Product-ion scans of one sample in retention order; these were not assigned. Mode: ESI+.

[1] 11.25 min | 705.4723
[705.470, 100.0];
[226.951, 97.0];
[687.143, 44.7];
[686.804, 26.3];
[87.043, 22.7];
[687.478, 19.6];
[362.925, 18.8];
[669.428, 16.5];
[158.964, 16.1];
[90.975, 9.8]

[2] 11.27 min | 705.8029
[705.803, 100.0];
[226.952, 50.1];
[687.140, 29.3];
[686.806, 24.4];
[87.043, 22.3];
[687.471, 13.0];
[158.963, 10.7];
[362.928, 8.0];
[203.129, 5.7];
[417.242, 4.9]

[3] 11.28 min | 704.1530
[226.952, 100.0];
[87.044, 31.8];
[158.963, 29.2];
[687.136, 10.9];
[701.478, 10.8];
[686.805, 10.5];
[669.424, 9.0];
[200.123, 7.7];
[203.127, 7.1];
[90.976, 7.1]

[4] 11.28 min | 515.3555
[515.357, 100.0];
[158.964, 6.0];
[90.975, 5.9];
[107.966, 5.3];
[175.034, 5.2];
[470.319, 4.4];
[469.310, 4.3];
[226.952, 4.1]

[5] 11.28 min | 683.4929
[563.373, 100.0];
[409.267, 98.1];
[505.333, 95.2];
[117.090, 91.4];
[467.305, 86.6];
[679.458, 86.6];
[438.288, 84.5];
[447.296, 84.2];
[621.416, 67.0];
[157.125, 51.6]

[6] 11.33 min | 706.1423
[706.137, 100.0];
[226.952, 41.9];
[686.803, 20.8];
[87.043, 17.5];
[687.139, 14.9];
[704.471, 14.0];
[203.126, 11.2];
[158.964, 8.3];
[690.473, 7.6];
[690.135, 7.6]

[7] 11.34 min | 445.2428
[445.242, 100.0];
[399.236, 22.6];
[443.334, 17.7];
[175.035, 6.5];
[342.193, 5.4]

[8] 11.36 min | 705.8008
[705.804, 100.0];
[226.951, 31.9];
[87.045, 18.7];
[687.146, 10.0];
[158.965, 9.3];
[203.128, 8.1];
[686.809, 7.7];
[475.289, 5.8];
[362.926, 4.6];
[417.251, 4.0]

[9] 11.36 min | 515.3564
[515.357, 100.0];
[158.965, 12.5];
[175.034, 10.3];
[90.977, 8.9];
[226.952, 8.0];
[107.969, 7.4];
[469.305, 5.3];
[513.368, 5.0]

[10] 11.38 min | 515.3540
[515.355, 100.0];
[90.974, 14.3];
[158.965, 14.1];
[175.032, 8.4];
[226.949, 7.3];
[175.950, 5.5]

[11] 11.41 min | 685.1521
[683.452, 100.0];
[409.269, 96.5];
[226.950, 80.7];
[447.291, 77.2];
[438.287, 76.5];
[158.963, 68.8];
[622.421, 66.7];
[679.467, 65.6];
[389.248, 63.1];
[117.090, 58.3]

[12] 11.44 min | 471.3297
[471.330, 100.0];
[90.977, 7.2]

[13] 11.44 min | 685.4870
[683.434, 100.0];
[683.953, 97.7];
[505.335, 89.5];
[563.372, 88.1];
[389.251, 85.3];
[679.450, 83.0];
[158.964, 75.7];
[117.091, 71.1];
[226.951, 69.3];
[525.353, 62.4]

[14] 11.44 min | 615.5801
[615.579, 100.0];
[612.392, 7.6];
[613.421, 4.7];
[612.902, 4.7];
[611.891, 4.0];
[158.966, 3.4];
[87.045, 3.3];
[226.949, 3.2];
[613.346, 2.0]

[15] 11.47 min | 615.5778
[615.579, 100.0];
[612.388, 5.7];
[158.963, 2.8];
[613.420, 2.7];
[226.950, 2.5];
[611.891, 2.5];
[612.888, 2.1];
[573.360, 2.0];
[612.446, 1.9];
[90.974, 1.8]

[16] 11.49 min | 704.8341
[226.952, 100.0];
[158.965, 40.6];
[87.045, 17.9];
[467.307, 15.7];
[447.297, 15.5];
[679.454, 13.3];
[362.925, 12.9];
[203.130, 12.7];
[294.940, 11.7];
[117.090, 11.5]

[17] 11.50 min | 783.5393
[783.540, 100.0];
[226.952, 14.5];
[467.309, 14.0];
[87.044, 12.3];
[583.391, 11.4];
[583.897, 10.3];
[447.301, 9.3];
[380.246, 8.3];
[737.492, 8.3];
[496.337, 8.2]

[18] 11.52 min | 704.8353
[226.952, 100.0];
[158.964, 22.7];
[87.046, 16.4];
[438.289, 10.2];
[175.131, 9.3];
[447.293, 9.0];
[90.978, 8.9];
[505.336, 8.0];
[430.912, 7.6];
[233.170, 7.2]

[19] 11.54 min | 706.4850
[706.486, 100.0];
[226.951, 19.8];
[704.972, 7.6];
[704.482, 7.4];
[447.293, 6.8];
[389.252, 6.5];
[158.964, 6.4];
[380.248, 6.2];
[117.092, 5.4];
[679.457, 5.2]

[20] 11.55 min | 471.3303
[471.331, 100.0];
[135.003, 9.8];
[469.320, 6.2];
[427.269, 5.1]

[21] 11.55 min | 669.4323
[669.434, 100.0];
[226.952, 92.5];
[158.965, 37.8];
[667.111, 27.4];
[667.446, 20.1];
[667.788, 18.1];
[90.977, 17.3];
[87.047, 12.9];
[666.780, 10.6];
[227.940, 6.1]

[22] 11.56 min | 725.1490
[725.152, 100.0];
[706.489, 31.8];
[706.150, 30.3];
[87.044, 29.7];
[706.822, 17.3];
[226.952, 14.5];
[158.964, 9.7];
[722.461, 9.0];
[216.923, 8.2];
[707.151, 8.1]

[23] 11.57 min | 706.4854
[706.487, 100.0];
[226.950, 14.6];
[438.290, 7.6];
[704.974, 6.8];
[704.473, 6.2];
[467.311, 6.1];
[158.965, 5.6];
[409.267, 5.4];
[389.250, 5.1];
[679.459, 4.7]

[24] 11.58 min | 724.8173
[724.816, 100.0];
[706.491, 35.3];
[87.045, 31.1];
[706.146, 23.8];
[709.813, 15.2];
[706.820, 14.2];
[226.952, 9.1];
[721.480, 7.5];
[685.430, 7.3];
[399.231, 6.6]

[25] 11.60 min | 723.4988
[87.044, 100.0];
[203.126, 57.9];
[706.156, 51.5];
[709.479, 46.8];
[706.499, 42.8];
[226.952, 33.3];
[261.175, 31.3];
[158.965, 31.0];
[216.922, 29.5];
[417.246, 26.8]

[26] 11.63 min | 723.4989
[87.044, 100.0];
[706.147, 39.0];
[709.812, 35.2];
[226.950, 31.5];
[706.485, 23.7];
[158.966, 21.2];
[203.128, 20.2];
[216.922, 17.6];
[710.477, 15.7];
[721.463, 15.0]

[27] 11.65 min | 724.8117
[724.818, 100.0];
[87.043, 27.2];
[706.150, 14.8];
[706.483, 14.8];
[203.128, 10.6];
[706.823, 9.1];
[226.954, 8.1];
[200.121, 7.6];
[417.241, 6.9];
[261.171, 5.8]

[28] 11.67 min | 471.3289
[471.327, 100.0];
[469.313, 5.2]

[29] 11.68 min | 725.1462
[725.149, 100.0];
[87.044, 29.3];
[706.148, 11.7];
[706.483, 8.9];
[203.128, 8.2];
[706.817, 8.0];
[709.815, 5.0];
[709.475, 4.9];
[226.952, 4.8];
[707.161, 4.4]

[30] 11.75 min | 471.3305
[471.328, 100.0];
[469.308, 4.4];
[132.989, 4.2];
[135.003, 4.0]

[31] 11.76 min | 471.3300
[471.331, 100.0];
[226.952, 4.8]

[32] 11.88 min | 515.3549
[515.354, 100.0];
[226.951, 6.8];
[175.035, 6.6];
[513.370, 6.2];
[158.965, 6.1];
[243.947, 5.0];
[172.980, 4.4];
[513.311, 4.1];
[513.411, 3.8];
[242.928, 3.7]

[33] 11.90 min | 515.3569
[515.354, 100.0];
[158.964, 15.6];
[175.034, 9.9];
[226.952, 9.6];
[90.976, 6.9];
[469.320, 6.4];
[107.967, 4.7];
[243.945, 3.9];
[513.380, 3.9]

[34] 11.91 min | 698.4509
[698.452, 100.0];
[226.952, 62.7];
[158.964, 28.5];
[695.473, 9.8];
[87.044, 7.0];
[675.952, 6.5];
[90.977, 6.3];
[675.461, 6.2];
[696.130, 5.3];
[362.928, 5.1]

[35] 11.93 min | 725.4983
[725.497, 100.0];
[409.268, 7.2];
[467.310, 6.6];
[525.353, 6.0];
[87.045, 5.5];
[158.963, 4.9];
[563.380, 4.4];
[438.291, 4.4];
[679.459, 4.2];
[705.471, 4.2]

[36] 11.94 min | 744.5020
[744.500, 100.0];
[87.045, 16.0];
[725.828, 11.8];
[725.500, 9.7];
[203.127, 8.7];
[726.170, 8.5];
[226.952, 6.7];
[742.507, 5.9];
[741.484, 5.1];
[741.989, 4.6]

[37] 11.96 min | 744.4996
[744.501, 100.0];
[200.123, 17.4];
[725.497, 16.5];
[87.044, 11.7];
[725.828, 10.1];
[203.127, 9.2];
[726.172, 8.9];
[742.504, 7.6];
[728.837, 6.8];
[742.001, 4.8]

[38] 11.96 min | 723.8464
[467.310, 100.0];
[87.042, 93.6];
[226.951, 85.9];
[621.415, 77.6];
[447.294, 74.5];
[505.338, 71.1];
[186.127, 63.5];
[409.261, 62.4];
[721.466, 62.4];
[438.290, 59.3]

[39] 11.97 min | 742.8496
[87.045, 100.0];
[203.128, 69.5];
[261.170, 40.4];
[200.120, 38.8];
[725.500, 34.2];
[725.841, 31.6];
[729.502, 30.7];
[145.084, 29.3];
[729.165, 26.8];
[740.847, 23.6]

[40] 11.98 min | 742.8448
[87.044, 100.0];
[729.152, 38.3];
[725.490, 36.9];
[145.085, 33.7];
[203.131, 29.0];
[117.090, 25.1];
[707.454, 23.7];
[200.121, 23.1];
[90.977, 22.7];
[725.824, 22.7]

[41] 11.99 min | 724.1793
[438.286, 100.0];
[447.291, 98.9];
[226.948, 81.6];
[380.246, 76.3];
[389.253, 66.2];
[186.122, 63.3];
[233.173, 62.6];
[621.418, 60.4];
[409.264, 59.0];
[467.307, 55.8]

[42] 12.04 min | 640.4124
[640.409, 100.0];
[226.952, 12.5];
[87.046, 7.5];
[283.267, 6.0];
[158.967, 5.6];
[638.275, 5.2]

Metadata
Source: Mus musculus
Mass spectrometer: maXis
Study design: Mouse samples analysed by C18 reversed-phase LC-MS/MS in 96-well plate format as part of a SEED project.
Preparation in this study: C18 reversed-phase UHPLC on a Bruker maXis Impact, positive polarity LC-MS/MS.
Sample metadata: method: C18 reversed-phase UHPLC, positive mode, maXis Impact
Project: SEED - select analysis files
